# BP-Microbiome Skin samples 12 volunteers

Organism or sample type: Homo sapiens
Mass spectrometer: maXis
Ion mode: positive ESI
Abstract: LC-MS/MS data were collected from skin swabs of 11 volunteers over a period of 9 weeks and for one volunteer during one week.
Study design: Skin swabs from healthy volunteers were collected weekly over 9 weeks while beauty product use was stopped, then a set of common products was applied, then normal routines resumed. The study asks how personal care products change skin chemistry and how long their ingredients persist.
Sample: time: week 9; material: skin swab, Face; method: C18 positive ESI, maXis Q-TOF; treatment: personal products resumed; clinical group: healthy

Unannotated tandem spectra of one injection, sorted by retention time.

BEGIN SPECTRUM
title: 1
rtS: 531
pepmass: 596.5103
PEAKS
102.067 (547)
109.101 (461)
127.108 (422)
133.084 (586)
148.188 (430)
171.142 (422)
177.120 (469)
200.173 (453)
202.152 (445)
265.164 (508)
285.247 (438)
307.269 (469)
313.210 (500)
325.189 (422)
327.196 (445)
535.429 (633)
562.507 (484)
563.431 (555)
577.456 (555)
579.478 (1000)
594.394 (453)
596.516 (555)
END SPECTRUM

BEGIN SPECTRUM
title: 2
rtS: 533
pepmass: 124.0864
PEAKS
95.460 (155)
124.087 (1000)
END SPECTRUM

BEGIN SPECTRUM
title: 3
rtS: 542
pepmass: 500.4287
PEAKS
89.056 (78)
97.100 (92)
102.057 (84)
111.040 (97)
137.128 (92)
151.096 (78)
181.124 (130)
187.852 (89)
188.127 (949)
189.128 (155)
206.142 (657)
226.951 (92)
235.181 (106)
279.000 (104)
288.057 (80)
356.884 (102)
362.922 (85)
464.360 (109)
484.423 (106)
497.373 (113)
498.318 (106)
500.429 (1000)
END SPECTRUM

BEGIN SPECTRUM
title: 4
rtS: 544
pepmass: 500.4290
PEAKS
102.054 (96)
113.130 (80)
140.065 (89)
143.109 (88)
144.105 (88)
188.127 (1000)
189.134 (218)
193.067 (86)
202.152 (75)
206.144 (126)
207.142 (118)
209.147 (86)
283.269 (83)
303.897 (102)
323.024 (96)
337.280 (99)
381.331 (83)
403.368 (96)
473.736 (80)
497.325 (153)
498.329 (240)
500.430 (347)
END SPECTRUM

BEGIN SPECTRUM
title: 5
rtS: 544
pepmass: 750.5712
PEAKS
95.089 (125)
97.106 (179)
102.097 (125)
125.132 (131)
171.136 (825)
179.176 (137)
183.136 (139)
199.168 (322)
209.121 (123)
215.164 (127)
219.214 (163)
253.214 (167)
281.249 (668)
282.249 (298)
282.891 (131)
284.811 (155)
309.270 (155)
325.268 (133)
365.337 (280)
465.397 (141)
748.671 (163)
750.570 (1000)
END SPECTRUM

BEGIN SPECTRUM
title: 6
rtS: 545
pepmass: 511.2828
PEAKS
86.945 (101)
96.924 (68)
142.938 (1000)
142.966 (73)
143.931 (66)
144.049 (77)
144.936 (60)
157.102 (59)
160.950 (162)
161.076 (74)
171.136 (72)
186.132 (80)
195.125 (79)
238.259 (90)
239.115 (74)
421.261 (67)
442.301 (60)
469.389 (60)
477.534 (60)
494.481 (69)
509.379 (258)
511.281 (245)
END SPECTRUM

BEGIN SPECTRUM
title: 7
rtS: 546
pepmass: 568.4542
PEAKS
136.073 (164)
164.921 (361)
170.119 (408)
188.126 (382)
200.896 (218)
206.155 (197)
219.210 (179)
238.227 (179)
295.263 (236)
298.268 (169)
298.357 (166)
308.199 (190)
314.233 (1000)
314.284 (187)
315.279 (184)
332.237 (249)
332.274 (164)
342.259 (247)
351.240 (174)
424.344 (899)
425.358 (244)
568.450 (493)
END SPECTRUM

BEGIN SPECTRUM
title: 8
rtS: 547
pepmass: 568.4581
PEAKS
97.871 (222)
101.073 (170)
164.921 (1000)
170.116 (170)
183.098 (291)
185.163 (315)
188.130 (419)
200.896 (247)
205.128 (222)
261.120 (175)
272.878 (184)
277.220 (170)
295.197 (258)
295.263 (219)
311.320 (181)
314.232 (973)
315.227 (222)
317.050 (178)
396.323 (189)
424.341 (715)
425.345 (310)
568.457 (263)
END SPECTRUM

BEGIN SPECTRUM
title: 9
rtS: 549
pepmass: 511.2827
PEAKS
90.978 (57)
109.101 (51)
142.938 (1000)
147.114 (52)
160.950 (176)
173.137 (61)
183.968 (60)
193.128 (66)
194.133 (65)
197.200 (70)
241.213 (69)
271.265 (49)
311.159 (53)
353.273 (63)
370.352 (50)
384.755 (49)
466.380 (47)
502.898 (67)
508.347 (60)
508.459 (57)
509.383 (150)
511.279 (210)
END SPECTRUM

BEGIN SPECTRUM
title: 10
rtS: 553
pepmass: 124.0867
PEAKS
106.064 (53)
124.086 (1000)
END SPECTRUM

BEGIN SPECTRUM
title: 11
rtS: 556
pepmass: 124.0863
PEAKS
123.092 (93)
123.960 (108)
124.087 (1000)
124.118 (178)
END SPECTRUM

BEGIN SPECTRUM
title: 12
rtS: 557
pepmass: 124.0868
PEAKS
105.953 (199)
124.086 (1000)
END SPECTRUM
